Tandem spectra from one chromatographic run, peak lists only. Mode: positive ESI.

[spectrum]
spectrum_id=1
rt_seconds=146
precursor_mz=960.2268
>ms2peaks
158.940|44
226.936|42
337.168|59
339.184|525
340.188|64
341.199|276
342.203|190
343.216|53
357.195|74
622.034|32
644.012|1000
645.013|234
818.176|33

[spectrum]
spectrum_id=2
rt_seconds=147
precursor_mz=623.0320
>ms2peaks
269.923|45
289.931|64
331.945|91
351.950|81
353.947|47
373.957|39
393.963|203
413.970|123
415.967|107
455.983|184
457.979|58
475.990|213
477.985|362
540.004|900
541.006|93
558.016|257
623.031|1000

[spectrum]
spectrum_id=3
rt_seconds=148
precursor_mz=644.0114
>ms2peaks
304.894|56
540.993|64
602.023|223
622.027|92
644.010|1000

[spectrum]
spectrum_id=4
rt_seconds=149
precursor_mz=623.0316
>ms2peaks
269.922|37
289.932|46
331.944|92
351.950|52
393.963|149
413.970|103
415.965|93
455.983|146
457.981|49
475.989|180
477.986|293
540.004|782
541.007|101
558.015|263
623.032|1000

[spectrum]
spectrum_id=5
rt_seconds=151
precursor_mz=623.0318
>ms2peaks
289.930|53
331.944|89
351.951|68
353.947|43
393.964|193
413.970|124
415.965|100
455.981|152
457.978|44
475.990|183
477.985|312
540.004|803
541.006|92
558.016|250
623.032|1000

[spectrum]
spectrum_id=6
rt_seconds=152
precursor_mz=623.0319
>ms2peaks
269.922|37
289.931|42
331.943|93
351.950|69
353.946|36
393.963|187
413.970|105
415.965|94
455.982|160
457.978|52
475.991|171
477.984|307
478.985|42
540.004|836
541.006|84
558.015|246
559.019|40
623.032|1000

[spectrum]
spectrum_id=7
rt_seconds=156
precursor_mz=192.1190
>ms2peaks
84.931|38
91.025|560
109.038|131
119.023|1000
120.026|106
121.994|33
135.019|103
192.118|98

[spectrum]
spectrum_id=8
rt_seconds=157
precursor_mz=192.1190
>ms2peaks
72.013|30
84.927|20
91.025|566
92.029|28
107.022|36
109.038|120
118.041|71
119.023|1000
120.028|73
135.020|32
192.118|142

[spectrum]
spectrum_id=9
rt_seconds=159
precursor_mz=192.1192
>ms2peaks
65.005|43
84.930|68
85.036|33
91.024|723
92.031|35
93.042|25
98.976|29
105.921|25
107.021|69
109.038|169
119.023|1000
120.026|54
133.078|29
135.019|75
192.122|99

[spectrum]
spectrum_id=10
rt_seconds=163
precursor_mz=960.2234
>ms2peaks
150.067|70
158.943|42
216.109|48
227.198|55
243.100|95
295.152|44
337.162|45
339.182|549
340.185|85
341.197|365
357.197|48
386.195|83
387.197|43
409.199|70
420.186|192
622.025|66
644.012|1000
645.014|138
646.013|55
946.483|56

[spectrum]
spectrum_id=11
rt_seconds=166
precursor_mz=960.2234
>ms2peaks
90.947|67
150.067|66
226.933|37
339.183|466
340.189|60
341.199|239
342.204|55
343.171|37
357.194|109
386.200|212
387.218|58
439.246|82
461.241|43
644.012|1000
645.011|89
941.535|44

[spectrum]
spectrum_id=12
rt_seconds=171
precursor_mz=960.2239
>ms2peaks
150.069|86
337.176|50
339.184|551
340.185|107
341.199|276
343.209|112
357.199|109
386.196|110
439.254|57
486.867|61
622.038|70
644.011|1000
645.014|119

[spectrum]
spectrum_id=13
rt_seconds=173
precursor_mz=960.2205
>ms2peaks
150.071|82
339.182|741
340.187|72
341.199|287
342.202|92
343.217|53
357.194|115
358.197|76
386.202|58
402.788|50
644.016|1000
645.006|145
646.010|51
693.005|66

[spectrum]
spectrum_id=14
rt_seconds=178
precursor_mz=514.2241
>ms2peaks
140.046|66
148.992|69
150.067|1000
151.071|154
168.083|79
255.089|74
271.096|79
275.097|58
302.120|127
308.117|381
309.119|160
322.124|69
353.137|126
354.143|82
367.132|88
380.148|59
433.671|212
447.146|82
455.683|194
456.183|230
492.708|62
503.174|74
505.218|138
505.718|128
507.228|67
511.373|66
512.369|155
514.225|943

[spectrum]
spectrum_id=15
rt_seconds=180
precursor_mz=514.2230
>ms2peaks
140.082|90
150.068|676
151.070|68
168.080|129
280.104|65
302.109|83
308.117|387
309.119|78
331.125|72
353.140|115
376.144|60
380.146|51
429.147|94
442.674|56
447.176|59
455.685|49
456.186|176
464.693|56
492.206|82
492.704|79
500.222|50
503.189|86
504.194|50
505.223|211
505.720|224
506.218|93
511.372|98
514.222|1000

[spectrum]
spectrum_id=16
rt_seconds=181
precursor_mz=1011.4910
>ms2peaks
243.100|132
308.151|76
326.160|81
436.178|138
437.180|55
439.250|108
549.279|38
644.005|35
645.018|39
749.388|52
850.440|72
1008.552|41
1011.489|1000

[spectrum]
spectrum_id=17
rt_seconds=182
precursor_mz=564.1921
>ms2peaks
220.912|64
227.986|330
229.982|287
303.119|73
332.134|96
341.138|158
363.143|124
377.151|186
377.651|83
386.031|173
386.155|158
388.030|170
435.133|80
468.696|66
479.184|83
504.651|185
513.658|68
517.198|229
541.181|95
541.682|95
542.182|106
542.677|252
543.176|69
554.188|116
555.190|131
555.699|131
556.183|112
564.193|1000

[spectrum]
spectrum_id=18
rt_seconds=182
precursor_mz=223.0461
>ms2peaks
73.015|26
91.029|24
118.973|26
132.902|22
132.988|30
136.984|27
140.937|26
152.983|28
158.951|30
164.963|35
169.015|92
176.960|43
178.949|48
180.939|30
189.003|51
190.982|882
191.982|136
192.982|68
194.982|43
196.954|71
207.015|1000
207.973|25
208.014|176
208.994|979
209.994|194
210.991|74
212.925|29
214.966|31

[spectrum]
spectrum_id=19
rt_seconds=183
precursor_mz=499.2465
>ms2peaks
114.064|96
136.087|111
142.062|140
150.068|490
153.115|66
167.059|73
170.076|63
181.113|78
184.033|98
224.085|91
225.107|110
227.987|66
229.983|231
268.114|110
274.130|318
275.138|63
304.129|71
338.159|89
391.188|78
409.204|120
440.703|105
441.203|65
449.704|80
468.227|70
477.237|140
477.731|103
490.740|62
499.246|1000

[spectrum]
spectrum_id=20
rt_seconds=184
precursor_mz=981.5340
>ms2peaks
120.057|49
142.063|34
150.069|129
187.104|41
215.101|154
243.098|257
244.101|42
268.114|52
294.132|212
295.150|70
311.164|45
312.145|214
313.146|67
420.185|606
421.189|208
422.194|42
425.233|239
426.238|48
454.146|72
456.152|39
533.270|49
820.435|87
821.431|43
937.509|37
961.503|136
962.513|108
963.525|38
981.534|1000

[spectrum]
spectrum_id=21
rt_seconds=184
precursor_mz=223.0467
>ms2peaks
73.014|52
74.996|26
91.026|25
101.921|23
115.976|25
120.985|27
136.985|23
158.950|43
162.950|43
164.963|22
169.014|72
170.967|23
175.955|22
176.965|80
188.997|22
190.981|790
191.982|142
192.980|69
193.967|28
194.976|39
196.957|59
207.014|746
208.016|116
208.994|1000
209.995|150
210.991|103

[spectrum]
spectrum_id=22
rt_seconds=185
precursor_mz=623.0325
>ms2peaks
269.923|42
289.929|53
290.917|39
291.926|38
331.944|86
351.950|75
393.964|179
413.970|108
415.965|105
455.982|157
457.979|44
475.990|196
477.984|297
540.003|846
541.007|101
558.014|282
623.032|1000

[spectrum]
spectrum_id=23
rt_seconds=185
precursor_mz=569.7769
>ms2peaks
106.038|161
140.083|1000
150.069|601
156.082|88
168.080|832
169.084|102
179.062|88
186.093|104
223.128|97
243.065|102
251.126|135
262.102|75
295.153|102
333.172|97
334.167|123
356.677|125
360.151|75
408.244|69
414.212|115
417.209|206
418.213|99
435.236|81
435.735|104
436.236|235
449.234|99
449.741|84
474.210|268
474.708|83

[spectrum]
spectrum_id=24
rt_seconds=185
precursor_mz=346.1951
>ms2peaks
102.062|23
143.010|40
148.074|868
149.077|55
155.011|40
169.028|50
189.002|70
199.097|657
200.099|95
201.093|21
287.118|1000
288.123|123
289.119|45
346.197|27

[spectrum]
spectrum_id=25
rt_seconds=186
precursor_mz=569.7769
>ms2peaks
70.033|107
106.038|112
140.083|1000
141.087|93
150.069|510
151.067|86
162.033|75
168.081|933
169.085|68
179.060|95
186.092|86
223.127|105
243.064|83
251.125|140
295.151|79
334.166|185
356.677|77
400.218|57
414.209|103
417.207|344
418.211|70
435.228|124
436.238|200
449.236|113
449.735|67
474.210|174
474.710|93
567.266|60

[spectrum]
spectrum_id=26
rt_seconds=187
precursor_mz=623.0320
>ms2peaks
289.930|47
331.943|92
351.951|65
353.947|43
393.962|194
413.971|105
415.966|103
455.982|150
457.978|58
475.990|158
477.984|282
540.004|811
541.005|84
558.015|255
623.031|1000

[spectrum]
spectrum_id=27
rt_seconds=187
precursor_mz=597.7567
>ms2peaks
140.083|20
150.068|77
208.077|26
244.082|30
326.117|23
414.660|31
423.666|34
459.196|26
464.196|48
464.695|27
473.200|1000
473.702|548
474.203|193
474.705|37
475.201|26
476.210|37
496.199|21
496.695|20
505.201|247
505.703|168
506.202|57
565.755|212
566.256|153
566.759|60
568.763|97
569.264|55
597.754|243

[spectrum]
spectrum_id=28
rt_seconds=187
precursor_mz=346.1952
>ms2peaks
143.008|76
148.074|1000
160.902|52
163.052|46
169.033|48
189.006|102
199.096|590
200.097|97
239.113|110
285.156|47
287.119|980
288.121|85

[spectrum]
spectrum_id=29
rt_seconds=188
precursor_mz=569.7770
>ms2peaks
70.033|122
106.037|91
140.083|1000
141.086|86
150.069|547
151.068|98
156.080|64
168.081|784
169.084|89
179.061|89
186.093|107
223.127|74
243.065|89
251.124|135
295.153|90
296.150|76
333.172|53
334.167|146
356.677|72
414.213|101
417.208|268
418.210|78
435.230|131
436.237|185
449.236|132
449.735|75
474.209|185
474.710|87

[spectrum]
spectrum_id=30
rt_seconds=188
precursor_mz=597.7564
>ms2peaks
140.083|27
150.068|101
208.078|24
244.081|24
414.662|34
423.670|30
424.168|20
464.194|50
464.696|31
473.201|1000
473.703|523
474.204|171
474.707|40
475.202|28
476.210|41
496.195|25
505.201|294
505.702|170
506.200|51
565.756|245
566.257|151
566.759|53
568.765|88
569.265|49
597.755|263

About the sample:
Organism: Cyanobacteria
Acquired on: maXis
Study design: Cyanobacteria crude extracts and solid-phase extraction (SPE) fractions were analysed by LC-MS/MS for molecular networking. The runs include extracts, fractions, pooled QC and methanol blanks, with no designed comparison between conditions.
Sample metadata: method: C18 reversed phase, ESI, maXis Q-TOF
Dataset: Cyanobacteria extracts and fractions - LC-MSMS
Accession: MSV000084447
